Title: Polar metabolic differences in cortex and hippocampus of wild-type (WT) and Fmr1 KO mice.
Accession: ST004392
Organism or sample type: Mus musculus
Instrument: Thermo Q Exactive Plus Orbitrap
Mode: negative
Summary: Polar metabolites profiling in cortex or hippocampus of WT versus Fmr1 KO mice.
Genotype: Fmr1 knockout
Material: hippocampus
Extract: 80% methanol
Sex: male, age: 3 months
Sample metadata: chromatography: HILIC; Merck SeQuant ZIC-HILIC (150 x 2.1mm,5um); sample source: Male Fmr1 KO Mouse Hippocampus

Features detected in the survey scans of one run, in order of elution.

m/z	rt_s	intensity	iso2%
209.085	101	1.2e5	-
525.303	101	1.1e5	-
283.138	101	9.0e4	-
945.004	101	7.9e4	-
267.233	101	6.9e4	-
109.378	101	6.3e4	-
311.223	101	6.0e4	-
378.167	101	5.3e4	-
75.007	101	5.3e4	-
255.259	101	4.7e4	-
338.136	101	4.7e4	-
283.228	101	4.6e4	-
369.219	101	4.6e4	-
255.191	101	3.9e4	-
238.108	101	3.6e4	-
255.247	101	1.6e5	-
255.244	101	1.4e5	-
242.220	101	9.1e4	-
570.274	101	4.8e4	-
327.218	101	3.7e4	-
239.201	101	3.6e4	-
698.360	101	3.0e4	-
271.228	103	2.9e5	-
299.259	103	2.4e5	-
91.029	103	2.3e5	-
241.072	103	2.0e5	-
279.197	103	1.6e5	-
268.068	103	1.3e5	-
313.238	103	9.3e4	-
152.995	103	6.8e4	-
255.197	103	6.8e4	-
277.145	103	6.4e4	-
255.088	103	6.3e4	-
315.254	103	5.9e4	-
335.223	103	5.8e4	-
379.216	103	4.7e4	-
280.130	103	4.6e4	-
293.212	103	3.9e4	-
269.176	103	3.8e4	-
277.181	103	3.7e4	-
